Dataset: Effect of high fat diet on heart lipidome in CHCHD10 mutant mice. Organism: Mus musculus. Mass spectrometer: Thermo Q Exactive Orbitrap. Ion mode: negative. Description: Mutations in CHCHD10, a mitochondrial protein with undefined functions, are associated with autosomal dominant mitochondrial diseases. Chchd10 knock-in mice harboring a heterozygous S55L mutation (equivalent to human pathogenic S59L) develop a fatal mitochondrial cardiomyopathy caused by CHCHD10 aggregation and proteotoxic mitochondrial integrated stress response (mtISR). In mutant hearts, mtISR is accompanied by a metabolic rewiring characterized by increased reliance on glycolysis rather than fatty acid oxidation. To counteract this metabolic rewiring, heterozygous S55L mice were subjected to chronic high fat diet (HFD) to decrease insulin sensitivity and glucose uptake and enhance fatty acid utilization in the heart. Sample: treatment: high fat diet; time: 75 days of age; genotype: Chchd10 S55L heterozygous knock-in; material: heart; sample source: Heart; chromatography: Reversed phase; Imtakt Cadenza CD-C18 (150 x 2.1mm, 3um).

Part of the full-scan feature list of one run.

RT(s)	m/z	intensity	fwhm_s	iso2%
119	476.0063	3.0e5	5	-
119	509.9432	3.0e5	5	-
119	376.9944	3.0e5	7	-
119	533.9103	2.7e5	6	-
119	539.9654	2.7e5	6	-
119	491.9801	2.6e5	7	-
119	422.9111	2.6e5	7	-
119	285.1127	2.6e5	7	-
119	454.9013	2.5e5	7	-
119	543.0155	2.4e5	5	-
119	511.1613	2.4e5	3	-
119	505.9742	2.4e5	8	-
119	404.9308	2.4e5	6	-
119	743.9437	2.4e5	5	-
119	403.0473	2.4e5	7	-
119	553.9335	2.4e5	3	-
119	662.0223	2.3e5	5	-
119	327.0294	2.3e5	6	-
119	269.0547	2.3e5	6	-
119	618.9763	2.2e5	6	-
119	661.0020	2.2e5	3	-
119	507.0030	2.1e5	7	-
119	462.0585	2.0e5	6	-
119	471.0034	2.0e5	5	-
119	446.0843	2.0e5	8	-
119	256.0596	1.9e5	5	-
119	330.0702	1.9e5	8	-
119	458.0006	1.9e5	5	-
119	547.9254	1.9e5	6	-
119	594.0619	1.9e5	6	-
119	501.9625	1.8e5	5	-
119	315.0715	1.8e5	7	-
119	482.0586	1.7e5	3	-
119	531.9336	1.6e5	5	-
119	381.9654	1.6e5	7	-
119	278.0429	1.6e5	7	-
119	260.0721	1.6e5	7	-
119	296.0213	9.7e4	7	-
119	426.9211	8.7e4	5	-
119	273.1457	8.1e4	10	-
120	440.0287	6.6e5	7	-
120	293.0495	5.9e5	6	-
120	336.0913	5.8e5	6	-
120	505.1064	5.7e5	6	-
120	498.0316	5.4e5	6	-
120	398.1429	5.2e5	6	-
120	543.0626	4.8e5	6	-
120	406.9373	4.6e5	5	-
120	451.9454	4.5e5	6	-
120	391.1045	4.5e5	7	-
120	668.0772	4.4e5	5	-
120	521.0335	4.4e5	6	-
120	452.0827	4.3e5	8	-
120	759.9166	4.0e5	6	-
120	599.0688	4.0e5	5	-
120	680.0744	3.9e5	6	-
120	514.0053	3.7e5	8	-
120	718.0298	3.6e5	6	-
120	453.0735	3.4e5	7	-
120	488.0029	3.3e5	6	-
120	583.0960	3.3e5	6	-
120	630.1211	3.2e5	5	-
120	407.0993	3.1e5	6	-
120	539.0051	2.9e5	5	-
120	740.0119	2.8e5	6	-
120	755.9855	2.7e5	5	-
120	702.0552	2.6e5	5	-
120	509.9695	2.2e5	5	-
120	531.9515	2.2e5	7	-
120	523.1577	2.1e5	6	-
120	390.9631	2.0e5	6	-
120	775.8888	2.0e5	6	-
120	824.9918	1.9e5	5	-
120	635.0249	1.9e5	6	-
120	236.4786	1.8e5	8	-
120	472.0137	1.7e5	3	-
120	385.1482	1.7e5	3	-
120	383.0494	1.6e5	7	-
120	811.1448	1.6e5	3	-
120	334.0825	1.5e5	6	-
120	280.9949	6.0e4	10	-
121	420.1253	6.2e5	7	-
121	302.0662	5.8e5	9	-
121	535.1546	5.2e5	7	-
121	365.0504	4.3e5	9	-
121	389.1316	3.8e5	7	-
121	573.1106	3.7e5	7	-
121	434.9962	2.8e5	7	-
121	451.0987	2.5e5	7	-
121	354.0268	2.2e5	8	-
121	225.0616	2.1e5	10	-
121	438.0670	2.0e5	6	-
121	266.0897	1.9e5	6	-
121	435.1243	1.9e5	5	-
121	283.0685	1.9e5	8	-
121	660.1689	1.7e5	3	-
121	698.1238	1.5e5	6	-
121	291.0060	1.4e5	3	-
121	628.9910	1.4e5	5	-
121	517.1033	1.1e5	5	-
121	502.9834	1.0e5	9	-
122	372.1051	3.8e5	6	-
122	265.0193	3.2e5	6	-
122	403.0064	2.4e5	10	-
122	304.0632	1.8e5	6	-
122	288.0838	1.7e5	3	-
122	387.0325	1.6e5	7	-
122	295.9848	1.4e5	6	-
122	390.1156	1.4e5	3	-
122	280.0110	1.3e5	5	-
122	310.0781	1.3e5	6	-
123	298.0238	6.1e5	8	-
123	208.9859	4.0e5	13	-
123	276.0408	2.8e5	7	-
123	219.0147	2.6e5	15	-
123	320.0624	2.5e5	5	-
123	302.0524	1.8e5	12	-
123	210.9829	1.7e5	7	-
123	228.0643	1.7e5	13	-
123	319.0783	1.6e5	7	-
123	313.9968	1.1e5	5	-
123	292.0675	9.8e4	5	-
123	441.0679	9.4e4	3	-
123	282.0281	9.3e4	5	-
123	307.0734	7.1e4	8	-
124	356.1215	5.7e5	7	-
124	269.0879	4.4e5	9	-
124	312.1303	1.5e5	5	-
124	237.0617	1.1e5	5	-
124	249.0616	1.0e5	6	-
124	248.9246	9.6e4	8	-
124	338.0733	7.3e4	3	-
124	533.1057	7.1e4	13	-
124	341.0390	6.4e4	6	-
124	248.0401	6.1e4	6	-
126	247.0632	2.9e5	6	-
126	258.0499	2.7e5	7	-
126	392.1203	1.4e5	7	-
126	306.0585	7.9e4	18	-
126	250.9225	7.5e4	7	-
126	332.0967	6.9e4	7	-
126	462.1734	6.4e4	6	-
127	277.0737	6.4e5	8	-
127	395.0611	5.3e5	7	-
127	236.0211	4.2e5	7	-
127	379.0875	2.5e5	6	-
127	231.0319	2.3e5	7	-
127	276.0774	1.7e5	7	-
127	224.9574	1.6e5	7	-
127	366.0510	1.2e5	9	-
127	274.0336	1.2e5	6	-
127	273.0495	1.2e5	8	-
127	257.0758	9.6e4	8	-
127	418.0930	9.2e4	9	-
127	221.0124	8.8e4	9	-
127	364.1073	7.9e4	6	-
127	246.0669	7.8e4	6	-
127	341.0795	7.3e4	5	-
127	230.0354	6.9e4	6	-
127	364.0347	6.8e4	6	-
127	445.0170	5.9e4	5	-
127	365.0909	5.9e4	5	-
127	216.0685	5.5e4	8	-
127	219.0100	5.4e4	6	-
128	357.1059	3.0e5	12	-
128	201.0381	2.3e5	7	-
128	359.1251	1.7e5	8	-
128	342.0879	9.3e4	8	-
128	343.1179	7.7e4	8	-
128	225.0995	6.1e4	28	-
128	258.0599	5.6e4	7	-
128	289.0381	5.4e4	5	-
129	367.1547	1.9e5	8	-
129	391.1162	1.5e5	8	-
129	331.0844	1.1e5	8	-
129	560.2765	1.0e5	6	-
129	375.0214	5.6e4	8	-
130	313.0998	4.8e5	9	39
130	402.1378	2.1e5	8	13
130	409.1654	1.5e5	8	-
130	444.1484	1.2e5	7	-
130	236.0929	4.9e4	5	-
131	323.0986	4.3e5	9	-
131	269.0436	4.1e5	9	32
131	355.1104	3.1e5	8	-
131	233.0669	1.3e5	9	-
131	319.1335	9.0e4	8	-
131	279.0724	7.1e4	8	-
131	627.3605	6.9e4	8	-
131	433.1265	5.7e4	8	-
133	495.2816	1.1e5	8	-
133	539.3080	9.3e4	7	-
133	583.3343	8.3e4	7	-
135	298.9433	1.1e5	7	-
135	272.0780	9.5e4	7	-
135	451.2556	7.0e4	8	-
139	659.3963	6.3e4	8	-
141	695.3870	5.0e4	6	-
142	329.1149	1.2e5	10	-
145	369.2288	7.3e4	12	-
154	313.1201	1.3e5	27	-
154	497.1684	5.7e4	22	-
155	242.1768	2.2e5	10	-
159	447.1354	1.5e5	10	-
162	329.2341	1.0e5	10	-
163	376.1774	6.1e4	10	-
168	283.1111	5.3e4	9	-
180	432.1785	6.0e4	10	-
192	581.2420	1.1e5	12	8
197	499.2607	1.8e5	10	-
197	464.2773	1.5e5	10	6
198	410.2223	5.5e5	8	31
198	785.4758	2.2e5	7	35
198	488.2387	8.4e4	12	-
198	472.2229	8.1e4	8	-
207	329.0477	4.1e5	8	7
208	375.0532	1.5e5	8	7
208	392.0436	1.0e5	8	6
208	365.0243	8.9e4	8	36
213	581.2421	2.3e5	11	9
225	448.1753	2.4e5	10	4
226	431.1848	4.5e5	10	4
226	421.1563	2.1e5	9	27
231	661.2780	6.1e4	14	-
236	297.1536	4.4e5	18	4
237	265.1485	4.0e5	10	5
246	458.3136	5.9e4	15	-
247	269.2128	7.5e4	15	-
248	390.2409	9.6e4	9	-
256	643.2907	2.5e5	9	9
256	581.2422	6.7e4	9	-
264	586.3163	8.5e4	10	-
266	484.3287	6.3e4	13	-
266	719.2145	4.9e4	8	57
267	687.2775	4.9e5	8	9
267	739.2492	1.9e5	8	8
267	704.2687	1.2e5	10	15
267	749.2479	1.2e5	8	9
267	295.2282	9.1e4	13	-
267	703.2512	7.9e4	8	-
267	1239.5864	5.9e4	8	-
267	807.2371	5.3e4	8	-
268	755.2649	1.1e5	8	6
268	817.2358	5.8e4	8	-
270	544.2689	1.3e5	10	-
270	239.1656	1.1e5	8	-
272	396.1467	9.5e4	22	-
272	379.1567	7.3e4	15	-
272	522.2630	5.6e4	7	-
274	309.1749	1.1e5	9	-
274	663.2771	5.9e4	9	-
275	215.1655	9.4e4	9	-
277	555.2740	1.3e5	9	8
277	279.1641	1.1e5	9	-
278	520.2691	1.5e5	10	-
278	481.2031	1.2e5	9	9
278	498.2638	7.1e4	10	-
279	645.3063	1.7e5	9	10
283	570.2854	5.7e4	9	-
285	562.3164	1.3e5	15	6
289	531.2741	1.2e5	10	7
294	353.2011	7.4e4	9	-
295	563.2571	1.1e5	11	-
297	271.2283	1.8e5	16	-
299	460.3288	1.3e5	14	-
299	575.2613	9.5e4	10	-
299	474.2630	7.4e4	8	-
299	315.2544	5.2e4	11	-
301	742.2903	1.6e5	7	11
301	512.2997	1.4e5	10	-
301	732.2909	1.3e5	10	7
301	696.2929	1.3e5	8	-
301	697.3108	9.2e4	10	-
301	810.2774	8.3e4	10	-
301	670.2903	7.1e4	8	38
301	758.2611	6.7e4	10	107
302	664.3033	4.0e5	8	7
302	629.3214	4.0e5	10	8
302	552.3098	2.5e5	8	7
302	602.3031	2.4e5	10	34
302	485.0693	1.9e5	7	13
302	748.3066	1.8e5	10	9
302	1179.6645	1.0e5	7	25
302	800.2784	6.4e4	8	-
302	764.2816	6.3e4	8	-
302	689.2938	6.0e4	11	-
302	557.2891	5.6e4	7	-
302	826.2492	5.0e4	8	69
303	397.2267	7.2e4	8	-
303	548.0653	5.4e4	7	-
303	241.1812	5.3e4	11	-
305	645.3055	1.3e5	8	9
306	386.2376	2.6e5	8	4
306	233.1547	1.1e5	107	-
309	393.1720	9.7e4	19	-
311	570.2845	1.8e5	11	-
311	410.1622	9.6e4	15	-
312	653.3023	2.3e5	7	-
312	492.3338	5.0e4	6	-
313	303.2330	1.4e5	7	-
314	528.3090	4.7e5	8	-
314	295.2278	2.5e5	12	-
314	718.2891	1.3e5	9	-
314	1091.6112	1.2e5	6	25
314	708.2896	1.1e5	8	-
314	734.2611	8.8e4	8	-
314	665.2060	7.8e4	7	-
314	673.3103	7.8e4	11	-
314	728.2406	6.7e4	8	-
314	1165.5862	5.2e4	5	-
315	605.3213	5.6e5	7	3
315	609.2568	4.7e5	8	-
315	1049.5645	4.7e5	7	26
315	640.3024	3.3e5	9	-
315	578.3022	3.0e5	7	31
315	644.2373	2.6e5	8	-
315	660.2535	2.4e5	8	14
315	1071.5463	1.9e5	7	20
315	608.2394	1.8e5	7	-
315	1131.6632	1.7e5	6	-
315	724.3061	1.7e5	9	-
315	582.2366	1.5e5	7	30
315	1135.5982	1.5e5	6	-
315	672.2920	1.3e5	8	-
315	722.2235	1.1e5	8	-
315	323.1897	1.0e5	8	-
315	624.2017	1.0e5	7	-
315	327.2330	9.8e4	7	-
315	676.2275	9.6e4	7	-
315	736.2621	9.3e4	9	-
315	1155.6646	9.0e4	7	-
315	868.5170	9.0e4	8	-
315	850.4701	8.1e4	8	-
315	672.2087	7.6e4	12	63
315	740.2804	7.5e4	8	-
315	1199.6526	7.3e4	5	-
315	1087.5207	7.1e4	5	-
315	712.2247	7.0e4	8	-
315	614.2480	6.4e4	5	-
315	669.2025	6.4e4	6	-
315	670.2087	6.2e4	7	-
315	786.2763	6.2e4	9	-
315	738.1962	5.4e4	7	-
315	660.2109	5.2e4	7	-
315	802.2489	5.1e4	7	-
316	622.2554	3.7e5	9	5
316	654.2366	2.2e5	8	-
316	640.3269	9.8e4	6	-
316	327.1801	8.1e4	25	-
316	625.2304	7.2e4	8	-
316	677.2440	6.2e4	8	-
316	776.2774	6.0e4	8	-
316	646.2886	6.0e4	7	-
316	1152.5855	5.3e4	7	-
318	297.2434	4.5e5	13	-
318	611.3135	7.3e4	10	-
318	319.2279	4.9e4	6	-
320	538.3150	4.0e5	13	-
320	279.2329	1.6e5	9	-
320	1175.6510	7.1e4	10	-
320	1112.6008	6.8e4	9	-
320	468.3330	5.9e4	7	-
321	241.1810	3.0e5	7	-
321	712.2612	1.9e5	8	28
321	649.3101	1.9e5	8	-
321	1100.6535	1.8e5	7	-
321	643.3407	1.2e5	8	-
321	768.2933	8.2e4	22	-
321	751.2639	7.6e4	9	-
321	565.2738	7.3e4	9	-
321	652.3471	6.5e4	9	-
321	1213.6197	6.5e4	7	-
321	343.2279	6.1e4	6	-
321	665.3780	6.1e4	8	-
321	777.2428	5.7e4	8	-
321	1203.6208	5.5e4	5	-
322	700.3056	3.9e5	8	-
322	486.3437	3.9e5	12	-
322	1151.6507	3.5e5	7	24
322	648.2921	3.5e5	8	-
322	694.2890	3.0e5	9	-
322	533.2885	2.5e5	7	-
322	293.1763	2.4e5	47	-
322	684.2893	2.4e5	8	-
322	710.2608	1.9e5	8	-
322	709.2530	1.7e5	7	-
322	716.2809	1.5e5	7	-
322	762.2759	1.3e5	9	-
322	1168.6374	1.2e5	7	-
322	608.3575	1.1e5	8	-
322	1219.6399	1.0e5	6	-
322	1135.6342	1.0e5	6	-
322	778.2491	9.4e4	8	-
322	1562.9399	8.3e4	5	-
322	1073.6335	8.0e4	5	80
322	752.2760	7.6e4	7	-
322	780.2494	6.8e4	7	-
322	608.3205	6.8e4	7	-
322	830.2643	6.8e4	7	-
322	830.5022	6.7e4	8	-
